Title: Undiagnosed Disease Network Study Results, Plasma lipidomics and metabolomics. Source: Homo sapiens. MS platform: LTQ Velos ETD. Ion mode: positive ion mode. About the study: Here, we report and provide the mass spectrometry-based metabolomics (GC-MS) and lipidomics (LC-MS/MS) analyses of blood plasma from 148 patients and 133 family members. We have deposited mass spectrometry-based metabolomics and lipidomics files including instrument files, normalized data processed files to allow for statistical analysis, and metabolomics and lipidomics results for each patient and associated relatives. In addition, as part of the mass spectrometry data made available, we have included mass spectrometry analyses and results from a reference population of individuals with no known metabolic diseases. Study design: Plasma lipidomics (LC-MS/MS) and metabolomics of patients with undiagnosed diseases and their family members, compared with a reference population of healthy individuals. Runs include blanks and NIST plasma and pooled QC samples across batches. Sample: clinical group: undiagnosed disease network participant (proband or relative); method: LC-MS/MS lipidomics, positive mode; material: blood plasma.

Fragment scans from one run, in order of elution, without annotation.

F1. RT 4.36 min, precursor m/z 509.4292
20-100%: 154.047, 356.194, 478.331. 0-20%: 453.059, 491.246.

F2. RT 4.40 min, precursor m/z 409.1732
20-100%: 331.101, 377.040. 0-20%: 245.095, 351.146, 353.093, 391.311.

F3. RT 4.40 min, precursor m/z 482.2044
20-100%: 140.143, 339.250. 0-20%: 92.039, 96.972, 127.138, 200.108, 246.254, 342.264, 371.276, 453.089.

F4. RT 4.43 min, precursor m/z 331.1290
20-100%: 174.922, 231.001, 274.986. 0-20%: 83.002, 101.006, 181.004, 226.989.

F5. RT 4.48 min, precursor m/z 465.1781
20-100%: 387.095, 409.027, 433.072. 0-20%: 331.060.

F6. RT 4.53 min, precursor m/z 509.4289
20-100%: 154.068, 356.251, 478.410. 0-20%: 453.069, 491.418.

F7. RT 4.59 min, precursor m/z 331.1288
20-100%: 175.005, 231.078, 275.105. 0-20%: 83.000, 101.026, 181.035, 227.047.

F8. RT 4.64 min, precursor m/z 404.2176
20-100%: 255.124, 348.199, 386.302, 387.359. 0-20%: 109.043, 122.942, 128.026, 135.015, 151.046, 169.110, 171.133, 244.903, 246.102, 254.178, 261.270, 263.020, 271.150, 288.036, 289.092, 304.011, 305.255, 310.314, 317.064, 333.220, 341.271, 342.059, 346.906, 348.860, 350.219, 357.215, 358.749, 367.315, 368.890, 375.442, 376.300, 396.000.

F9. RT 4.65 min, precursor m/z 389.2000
20-100%: 332.133, 333.135. 0-20%: 175.015, 176.018, 177.019, 277.072, 389.198.

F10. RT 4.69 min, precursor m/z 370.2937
20-100%: 123.079, 154.072, 199.154, 314.151, 370.298. 0-20%: 81.111, 85.046, 98.106, 217.191, 311.271, 313.237, 339.338.

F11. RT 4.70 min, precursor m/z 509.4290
20-100%: 154.062, 356.247, 453.070, 478.363. 0-20%: 491.304.

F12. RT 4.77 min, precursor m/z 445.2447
20-100%: 291.221, 409.453, 427.342. 0-20%: 190.113, 265.132, 317.220, 329.300, 359.922, 375.362, 383.466, 385.381, 386.154, 391.298, 413.203, 426.347, 429.090.

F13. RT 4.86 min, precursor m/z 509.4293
20-100%: 154.067, 356.223, 453.079, 478.332. 0-20%: 491.302.

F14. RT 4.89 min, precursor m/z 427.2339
20-100%: 269.162, 369.251, 409.269, 410.261. 0-20%: 129.085, 130.958, 151.103, 185.222, 191.199, 257.078, 287.290, 315.269, 327.312, 329.239, 333.735, 341.319, 345.040, 366.962, 373.397, 381.214, 385.394, 386.152, 390.113, 391.406, 392.102, 399.477.

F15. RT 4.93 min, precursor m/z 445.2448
20-100%: 385.171, 409.351, 427.373, 429.120. 0-20%: 235.189, 271.151, 283.249, 313.146, 325.107, 332.278, 333.142, 345.187, 362.988, 369.242, 381.414, 387.322, 388.807, 391.158, 399.200, 401.193, 404.992, 413.394, 417.274, 426.369, 428.170.

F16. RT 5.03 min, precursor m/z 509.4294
20-100%: 154.053, 356.220, 478.280. 0-20%: 453.168, 491.263.

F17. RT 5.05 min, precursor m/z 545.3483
20-100%: 96.080, 97.084, 509.430. 0-20%: 375.181, 377.198, 489.112, 527.296.

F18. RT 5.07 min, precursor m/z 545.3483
20-100%: 509.444. 0-20%: 375.361, 377.087, 485.163, 487.321, 489.160, 513.404, 527.346.

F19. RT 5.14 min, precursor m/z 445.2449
20-100%: 385.230, 399.364, 409.271, 427.378, 429.096. 0-20%: 175.158, 209.259, 247.259, 258.304, 263.098, 326.814, 329.361, 332.318, 333.081, 339.306, 347.140, 362.665, 363.302, 371.202, 387.295, 388.286, 389.182, 408.206, 410.212, 436.712.

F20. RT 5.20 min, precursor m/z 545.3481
20-100%: 509.412. 0-20%: 482.311, 485.080, 487.148, 527.552, 545.346.

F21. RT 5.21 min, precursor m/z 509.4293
20-100%: 154.058, 356.213, 478.303. 0-20%: 453.227, 491.366.

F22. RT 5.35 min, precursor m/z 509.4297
20-100%: 154.048, 356.237, 478.400. 0-20%: 453.220, 491.369.

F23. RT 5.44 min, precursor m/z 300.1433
20-100%: 112.018, 199.956, 240.148, 241.207, 243.932, 282.174, 283.169. 0-20%: 80.907, 95.092, 106.012, 108.021, 109.947, 144.853, 156.056, 158.118, 164.859, 190.073, 211.794, 228.889, 241.814, 254.180, 255.221, 258.078, 264.163, 272.191.

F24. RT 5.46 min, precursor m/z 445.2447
20-100%: 363.018, 401.287, 409.287, 427.217. 0-20%: 177.093, 314.950, 333.029, 377.082, 381.370, 385.184, 387.035, 391.276, 403.167, 418.385, 428.471, 429.103, 436.855.

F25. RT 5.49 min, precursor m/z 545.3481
20-100%: 509.425. 0-20%: 410.426, 444.990, 491.573, 501.006, 527.301.

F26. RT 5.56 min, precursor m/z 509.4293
20-100%: 154.084, 356.314, 478.478. 0-20%: 453.219, 491.271.

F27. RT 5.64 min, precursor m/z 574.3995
20-100%: 431.140, 487.282, 556.062, 557.214. 0-20%: 341.260, 378.207, 380.311, 422.182, 452.435, 453.079, 484.046, 486.028, 488.674, 489.300, 490.783, 493.202, 513.197, 514.125, 515.101, 516.061, 517.157, 530.096, 537.365, 538.194, 539.204, 542.353, 545.022, 545.660.

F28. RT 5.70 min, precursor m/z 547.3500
20-100%: 487.208, 509.436, 511.485, 515.341, 528.753, 529.514, 530.368. 0-20%: 227.038, 262.293, 263.302, 279.308, 323.234, 335.257, 351.215, 362.333, 374.342, 419.208, 431.061, 433.193, 435.256, 439.315, 459.548, 488.478, 490.023, 499.118, 501.469, 505.351, 512.326, 531.353, 538.275, 539.184.

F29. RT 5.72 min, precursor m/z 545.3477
20-100%: 509.474, 527.378. 0-20%: 184.165, 229.120, 235.838, 295.121, 318.935, 336.172, 361.353, 375.246, 395.796, 463.854, 487.374, 507.020, 513.410, 526.404.

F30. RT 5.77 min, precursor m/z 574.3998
20-100%: 375.172, 377.196, 431.234, 487.292. 0-20%: 112.928, 147.115, 275.779, 307.705, 315.334, 343.247, 399.419, 565.322.
